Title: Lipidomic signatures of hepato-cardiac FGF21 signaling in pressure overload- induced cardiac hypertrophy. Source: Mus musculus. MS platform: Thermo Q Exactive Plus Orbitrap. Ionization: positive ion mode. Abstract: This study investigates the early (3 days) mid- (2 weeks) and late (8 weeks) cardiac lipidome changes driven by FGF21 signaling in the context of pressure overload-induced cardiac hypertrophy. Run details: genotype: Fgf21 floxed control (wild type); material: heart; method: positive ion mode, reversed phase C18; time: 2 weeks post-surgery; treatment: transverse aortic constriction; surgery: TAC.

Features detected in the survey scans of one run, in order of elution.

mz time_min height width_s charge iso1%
225.2087 0.52 4.9e6 6 1 12
211.1933 0.52 3.3e6 8 - -
239.2245 0.52 2.7e6 8 - -
243.1823 0.53 1.8e7 5 2 27
485.3574 0.53 1.6e7 5 - -
229.1541 0.53 1.4e7 4 - -
204.1229 0.53 1.1e7 4 - -
384.7710 0.53 9.7e6 4 2 47
221.1694 0.53 7.5e6 5 - -
362.7579 0.53 6.3e6 5 - -
268.1032 0.53 4.6e6 4 - -
204.1702 0.57 2.3e7 6 - -
316.2109 0.57 2.3e7 6 - -
162.1122 0.57 9.8e6 6 - -
239.1483 0.57 5.2e6 6 - -
272.1848 0.57 4.1e6 6 - -
162.1289 0.57 3.2e6 6 - -
283.1743 0.57 2.7e6 6 - -
344.2269 0.57 2.7e6 6 - -
195.1223 0.57 2.5e6 6 - -
504.3472 0.57 2.2e6 6 - -
187.1438 0.57 2.2e6 6 - -
300.1992 0.60 2.8e6 6 - -
251.1847 0.60 2.5e6 8 - -
170.0659 0.63 1.2e7 8 1 13
151.0350 0.63 9.5e6 8 1 5
229.2018 0.63 3.9e6 8 1 11
583.3770 0.66 5.5e6 6 2 66
344.2061 0.66 3.5e6 8 - -
346.3099 0.77 3.1e6 6 1 24
724.9666 0.77 2.5e6 4 2 88
432.2506 0.77 2.5e6 10 - -
370.2947 0.83 2.0e6 5 1 23
304.2993 0.84 1.5e7 4 1 23
567.3641 0.84 3.3e6 6 1 32
396.3104 0.87 2.5e6 7 1 25
568.3392 0.94 3.3e7 5 1 34
422.3257 0.94 4.2e6 7 1 29
372.3099 0.95 7.5e6 7 1 23
526.2915 0.99 1.1e7 7 1 31
494.3233 0.99 3.3e6 9 1 27
850.5412 0.99 2.4e6 6 1 49
416.3361 0.99 2.0e6 6 1 26
544.3386 1.02 1.5e7 8 1 30
398.3256 1.02 6.5e6 8 1 27
520.3391 1.06 1.3e8 7 1 29
332.3304 1.06 1.0e8 11 1 25
448.3411 1.06 4.7e6 7 1 30
542.3206 1.06 3.3e6 7 1 30
442.3516 1.06 2.2e6 9 1 27
424.3411 1.08 3.5e7 7 1 27
590.4254 1.08 4.0e6 7 1 32
634.4514 1.08 2.8e6 7 1 37
482.3232 1.08 2.5e6 7 1 24
478.2920 1.08 2.4e6 8 1 25
546.3989 1.10 4.3e6 6 1 30
502.3729 1.13 3.9e6 7 1 31
366.3360 1.16 3.8e6 7 - -
458.3472 1.16 3.2e6 7 1 26
546.3549 1.16 2.9e6 10 1 30
466.2924 1.17 4.0e6 7 1 24
300.2891 1.17 2.7e6 5 - -
604.4052 1.22 2.3e6 5 1 32
496.3387 1.25 5.2e8 6 1 26
991.6701 1.25 1.7e7 6 - -
502.3132 1.25 5.6e6 6 1 33
485.2899 1.25 4.2e6 6 1 29
400.3411 1.29 4.1e7 8 1 25
360.3613 1.29 2.7e7 8 1 26
518.3205 1.29 7.7e6 8 1 26
530.3457 1.29 4.7e6 6 1 35
522.3542 1.32 6.1e7 10 1 29
426.3570 1.34 3.2e7 7 1 27
454.2919 1.34 6.5e6 6 1 23
544.3364 1.34 2.1e6 6 1 30
342.3359 1.36 2.5e6 4 1 22
360.3620 1.44 4.0e7 5 1 27
368.3512 1.44 4.1e6 4 1 25
682.3631 1.44 4.1e6 4 1 39
654.3320 1.44 3.8e6 4 1 34
724.4101 1.44 2.9e6 5 1 41
637.3052 1.44 2.3e6 4 1 33
738.4255 1.44 2.1e6 4 1 39
510.3549 1.50 8.3e6 5 1 27
482.3605 1.50 2.1e6 6 1 26
524.3704 1.79 2.9e8 5 1 29
546.3513 1.79 8.9e6 6 1 28
1047.7329 1.79 4.4e6 5 1 64
582.4228 1.79 2.5e6 5 1 22
428.3725 1.81 1.5e7 7 1 27
482.3236 1.88 9.0e6 5 1 26
422.3991 1.98 2.0e6 4 1 28
388.3935 2.06 5.6e6 5 1 29
538.3860 2.16 3.8e6 6 1 29
440.4092 2.17 6.1e7 4 1 29
433.2847 2.26 3.0e6 4 1 28
552.4027 2.60 2.4e6 7 1 30
381.2974 2.93 2.8e6 5 1 24
747.5932 2.93 2.7e6 5 1 43
391.2841 3.04 4.0e6 4 1 26
468.4408 3.17 3.8e7 5 1 31
708.4159 3.24 1.1e7 4 1 42
722.4310 3.24 6.9e6 4 1 44
666.3687 3.24 5.2e6 4 1 37
680.3839 3.24 3.5e6 4 1 37
621.3109 3.24 3.3e6 4 1 35
638.3375 3.24 2.6e6 4 1 36
340.2840 3.33 4.5e6 4 2 45
679.5623 3.33 4.5e6 4 1 43
723.5883 3.36 1.2e7 4 1 47
362.2970 3.36 7.4e6 4 2 46
723.5887 3.56 8.9e6 5 1 47
362.2970 3.56 3.1e6 5 2 46
540.4258 3.61 1.3e7 4 1 34
481.8738 4.03 3.3e6 5 2 64
503.8869 4.11 6.9e6 5 2 63
1006.7665 4.11 2.5e6 5 1 63
503.8868 4.35 2.9e6 6 2 66
422.3988 4.40 2.4e7 5 1 30
554.4411 4.42 7.5e6 5 1 35
751.6196 4.43 4.9e6 5 1 46
376.3127 4.43 2.8e6 5 2 52
828.5519 4.47 1.4e7 7 1 51
786.5064 4.71 1.2e7 7 1 49
878.5680 4.72 1.2e7 7 1 58
754.5384 4.72 5.4e6 9 1 47
751.6197 4.75 3.0e6 6 1 44
804.5522 4.76 1.3e7 8 1 49
675.5437 4.79 2.7e6 7 1 41
568.4569 4.85 4.6e6 5 1 36
778.5356 4.86 2.3e7 7 1 45
802.5344 4.94 3.5e6 7 1 46
780.5483 4.96 7.3e7 8 1 42
645.4760 4.96 2.5e6 6 2 79
701.5599 4.99 1.5e7 7 1 43
854.5680 5.04 1.3e7 8 1 54
816.5523 5.08 3.2e6 9 1 53
804.5481 5.12 4.1e7 13 1 42
599.5035 5.14 4.2e6 6 1 40
880.5839 5.14 3.4e6 6 1 57
876.5587 5.14 2.3e6 6 1 46
864.5889 5.16 2.7e6 8 1 57
736.4914 5.16 2.7e6 6 1 43
754.5379 5.22 5.6e6 8 1 43
738.5067 5.26 2.8e6 7 1 53
830.5631 5.29 1.6e9 7 1 49
625.5179 5.29 4.4e6 6 1 45
770.5117 5.29 3.7e6 6 1 47
833.5565 5.29 3.2e6 6 - -
902.5727 5.29 2.5e6 6 1 59
184.0728 5.31 4.9e6 8 1 7
575.5019 5.33 4.4e6 5 1 39
762.5063 5.34 3.0e7 5 1 47
812.5223 5.34 5.5e6 5 1 55
730.5382 5.40 3.6e7 10 1 45
852.5471 5.40 4.9e6 18 1 53
888.6209 5.46 2.0e6 14 1 59
517.9016 5.47 2.3e6 6 2 63
689.5595 5.48 1.3e7 8 1 42
601.5184 5.48 3.2e6 7 1 42
792.5494 5.56 5.4e7 9 1 41
880.5833 5.61 2.1e6 8 1 46
788.5200 5.65 3.1e8 7 1 47
764.5585 5.65 7.6e6 8 1 48
768.5535 5.67 2.2e6 8 1 45
806.5655 5.68 3.4e8 6 1 51
856.5831 5.68 1.4e7 7 1 53
184.0729 5.68 2.3e6 10 1 10
756.5531 5.70 1.0e8 19 1 46
780.5534 5.70 7.4e7 8 1 49
790.5733 5.70 5.1e6 16 1 47
738.5067 5.73 5.0e6 7 1 41
832.5822 5.78 3.3e7 8 1 49
719.5703 5.78 1.1e7 8 1 42
747.5173 5.78 2.4e6 9 1 40
762.5070 5.78 2.1e6 8 1 49
575.5030 5.80 1.1e7 8 1 40
764.5435 5.80 6.8e6 8 1 44
818.5674 5.83 1.7e7 14 1 49
720.4966 5.83 3.3e6 8 1 44
782.5645 5.93 5.5e8 8 1 46
814.5722 5.93 1.3e7 8 1 53
750.5068 5.93 3.9e6 8 1 42
184.0729 5.93 2.4e6 8 1 6
768.5543 5.94 1.1e7 9 1 46
804.5489 5.97 5.7e6 14 1 50
714.5067 5.97 2.1e6 8 1 42
582.4719 5.99 2.1e6 6 1 34
814.5370 6.06 4.7e6 8 1 52
764.5231 6.07 2.3e7 8 1 47
738.5070 6.09 3.6e6 11 1 46
369.3505 6.17 4.1e6 13 1 28
882.5992 6.17 2.0e6 11 1 64
790.5379 6.18 2.2e7 7 1 48
776.5231 6.18 1.3e7 7 1 47
816.5875 6.18 1.3e7 9 1 51
744.5537 6.21 8.2e7 8 1 47
794.5689 6.21 1.6e7 8 1 47
822.5972 6.21 1.4e7 6 1 48
776.5582 6.21 8.0e6 8 1 50
766.5740 6.21 3.8e6 8 1 45
725.5565 6.21 2.1e6 6 1 47
828.5474 6.25 5.7e6 8 1 47
858.5996 6.25 4.1e6 8 1 62
864.6221 6.28 3.5e6 9 1 52
703.5754 6.34 2.1e8 14 1 44
184.0728 6.34 1.6e7 12 - -
201.7661 6.34 3.7e6 8 - -
450.4292 6.34 2.6e6 10 1 26
651.5345 6.34 2.4e6 10 1 47
928.5916 6.34 2.3e6 10 1 47
806.5647 6.35 4.2e9 12 1 48
201.7654 6.35 5.3e6 11 - -
809.5583 6.35 3.5e6 12 - -
740.5222 6.37 2.8e7 8 1 45
790.5754 6.38 3.1e6 18 - -
772.5274 6.41 7.7e7 7 1 47
706.5386 6.47 7.5e7 9 1 41
778.5742 6.50 4.3e6 12 1 54
832.5797 6.54 4.2e8 10 1 54
746.5118 6.54 2.2e6 9 1 42
770.5693 6.55 1.6e7 19 1 47
836.5412 6.60 1.2e8 11 1 51
729.5912 6.60 3.2e7 9 1 45
651.5341 6.60 2.2e6 13 1 47
792.5904 6.61 3.9e6 13 1 56
734.5129 6.69 4.6e6 9 1 56
792.5543 6.69 3.2e6 7 1 54
794.5697 6.69 2.4e6 18 1 55
732.5537 6.72 1.4e8 11 1 45
766.5743 6.72 1.3e7 9 1 50
627.5349 6.76 9.4e7 8 1 43
904.5895 6.76 4.2e7 8 1 54
887.5632 6.76 2.0e7 8 1 50
904.5679 6.76 6.4e6 9 1 61
887.5424 6.76 3.4e6 8 1 52
858.5992 6.79 1.8e7 9 1 57
858.5802 6.79 2.3e6 9 1 47
782.5656 6.83 2.1e9 13 1 49
764.5226 6.83 1.1e9 9 1 47
184.0730 6.86 9.7e6 16 - -
623.5029 6.86 6.6e6 11 1 49
748.5278 6.91 9.1e6 10 - -
722.5116 6.93 8.5e6 10 1 43
768.5905 6.93 3.7e6 12 1 43
760.5283 6.93 2.2e6 10 1 53
808.5820 6.96 7.9e8 11 1 51
742.5746 6.96 2.5e6 18 1 44
705.5910 7.00 7.2e7 9 1 41
820.5818 7.00 3.0e7 9 1 51
603.5341 7.00 1.8e7 9 1 42
880.5897 7.00 7.4e6 9 1 51
863.5636 7.00 4.0e6 9 1 48
774.5422 7.00 2.8e6 9 1 41
790.5366 7.03 7.0e8 11 1 43
577.5184 7.03 3.9e7 12 1 40
766.5576 7.03 2.0e7 12 1 45
749.5326 7.03 7.2e6 18 1 50
649.5185 7.03 4.6e6 11 1 43
790.5711 7.09 4.6e8 11 1 54
758.5641 7.12 3.0e9 12 1 43
184.0730 7.12 1.4e7 12 1 4
812.5413 7.12 7.2e6 15 1 41
189.7658 7.12 2.2e6 9 - -
838.5578 7.21 4.5e6 14 1 50
780.5508 7.21 2.7e6 13 1 43
429.3718 7.22 2.2e6 8 - -
430.3804 7.22 2.2e6 8 1 24
724.5276 7.25 6.8e6 9 1 44
782.5523 7.27 4.8e6 5 1 66
717.5906 7.29 1.8e7 9 1 48
651.5345 7.29 2.3e6 12 1 52
820.5834 7.31 2.1e8 8 1 53
816.5891 7.31 5.4e7 12 1 54
816.5527 7.31 8.1e6 9 1 60
867.5843 7.31 3.0e6 12 1 53
784.5794 7.33 9.7e8 10 1 45
184.0730 7.33 6.7e6 10 - -
740.5230 7.35 1.5e8 9 1 44
1480.0345 7.35 2.3e6 7 1 88
788.5423 7.40 4.7e6 12 1 47
846.5990 7.42 5.2e6 15 1 53
603.5341 7.42 4.9e6 22 1 44
720.5545 7.44 3.6e7 12 1 41
792.5867 7.51 2.7e8 14 1 53
766.5376 7.54 1.5e8 12 1 47
778.5385 7.54 7.2e6 11 1 49
790.5572 7.54 2.4e6 6 - -
796.5836 7.57 6.9e6 10 - -
629.5499 7.57 4.6e6 8 1 46
906.6056 7.57 2.4e6 10 1 52
836.6054 7.60 2.8e6 11 - -
808.5830 7.66 1.5e8 13 1 63
716.5236 7.66 1.0e8 10 1 44
818.6037 7.66 6.7e7 12 1 53
792.5540 7.66 8.2e6 7 1 49
743.6071 7.66 5.7e6 10 1 44
184.0730 7.66 3.9e6 13 - -
746.5713 7.69 2.5e7 24 1 35
1464.0398 7.69 1.1e7 9 1 94
748.5229 7.74 8.2e8 9 1 41
766.5730 7.74 1.2e8 12 1 47
1496.0451 7.74 2.2e7 9 1 81
607.5080 7.74 3.5e6 9 1 41
692.5587 7.74 3.3e6 15 1 43
835.6305 7.74 2.8e6 9 1 42
526.2922 7.74 2.2e6 9 1 26
1490.0554 7.83 2.5e6 9 1 80
778.5377 7.86 8.2e7 8 1 46
742.5391 7.89 8.3e7 10 1 46
796.5830 7.92 1.1e8 12 1 49
804.5881 7.92 6.1e6 13 1 52
774.5406 7.95 3.1e8 10 1 44
718.5749 7.95 3.9e6 20 1 40
804.5529 7.97 4.1e6 11 1 49
822.5996 8.02 1.5e7 12 1 48
742.5750 8.12 5.0e7 14 1 45
768.5901 8.12 3.1e7 19 1 45
750.5436 8.12 1.7e7 11 1 45
772.5826 8.25 8.8e7 10 1 41
766.5389 8.25 2.9e7 16 1 46
804.5894 8.25 8.3e6 10 1 50
794.6047 8.27 5.3e7 11 1 50
798.6009 8.31 7.2e6 8 1 55
776.5596 8.31 6.2e6 8 1 54
800.5585 8.31 2.6e6 8 1 54
856.5780 8.31 2.5e6 25 1 46
810.6010 8.32 4.9e7 8 1 47
820.6218 8.32 4.6e6 8 1 59
724.5279 8.36 7.9e7 13 1 41
834.5955 8.40 3.8e9 13 1 50
184.0727 8.40 1.2e7 17 1 6
208.7735 8.40 5.0e6 10 - -
731.6067 8.43 1.1e8 12 1 45
744.5893 8.46 2.1e7 18 1 43
792.5536 8.49 2.4e7 10 1 51
860.6128 8.49 2.0e7 12 1 53
754.5367 8.49 1.6e7 10 1 43
750.5419 8.53 9.5e7 12 1 42
768.5527 8.53 3.5e6 12 1 51
734.5655 8.56 9.6e8 12 1 40
762.5422 8.56 6.9e6 13 1 47
1484.1023 8.56 4.3e6 10 1 92
1468.1287 8.60 2.9e7 11 1 91
792.5897 8.60 6.9e6 14 1 56
780.5525 8.60 2.9e6 12 1 58
806.6056 8.60 2.7e6 15 1 57
756.5484 8.60 2.1e6 16 1 46
770.6035 8.63 1.5e7 12 1 47
1494.1443 8.69 9.6e6 10 1 82
776.5557 8.72 1.3e7 11 1 48
840.5740 8.72 2.1e6 22 1 60
184.0730 8.75 7.7e6 12 - -
610.1834 8.78 3.9e6 8 1 46
700.5279 8.80 3.0e7 11 1 38
1460.1024 8.80 4.9e6 10 1 83
757.6249 8.82 2.2e7 12 1 36
822.5998 8.82 3.3e6 13 1 54
760.5815 8.83 1.9e9 17 1 44
184.0730 8.83 9.1e6 22 1 7
798.5989 8.85 3.0e6 12 1 52
730.5386 8.87 7.5e6 12 1 42
782.5649 8.87 4.5e6 21 1 48
762.5428 8.93 1.7e7 10 1 58
752.5602 8.93 5.3e6 12 1 48
538.5187 8.93 3.5e6 9 1 44
783.6353 8.93 3.1e6 12 1 44
520.5081 8.93 2.5e6 9 1 34
820.6187 8.98 2.3e6 11 1 47
794.6038 9.00 4.9e6 9 1 63
768.5531 9.00 3.2e6 12 1 48
726.5430 9.03 1.1e7 13 1 45
810.5973 9.07 1.9e9 13 1 51
893.6723 9.09 2.1e6 14 - -
792.5526 9.17 1.5e9 16 1 46
651.5343 9.17 1.0e7 16 1 43
879.6572 9.17 2.9e6 16 1 59
836.6137 9.23 3.1e8 10 1 52
818.5671 9.23 2.2e7 7 1 52
809.6528 9.23 4.5e6 9 - -
790.5605 9.27 3.2e6 12 1 36
692.5224 9.30 4.2e6 10 1 32
834.5833 9.30 3.5e6 9 - -
605.5496 9.30 2.4e6 13 1 46
848.6140 9.34 9.7e6 14 1 54
750.5435 9.37 1.5e7 14 1 46
733.6218 9.40 5.5e6 11 1 42
818.6033 9.46 3.4e7 10 1 51
794.6025 9.46 4.3e6 12 1 56
748.5853 9.46 4.3e6 19 1 45
786.5958 9.49 1.7e9 13 1 46
184.0730 9.49 7.9e6 10 - -
780.5552 9.51 2.1e6 11 1 43
718.5383 9.53 2.7e7 15 1 43
663.4540 9.56 5.3e7 9 1 46
813.6175 9.56 1.5e7 18 1 26
680.4800 9.56 1.5e7 9 1 43
750.5588 9.59 5.9e7 10 1 49
764.5745 9.59 3.2e7 10 1 52
708.5112 9.59 9.3e6 10 1 47
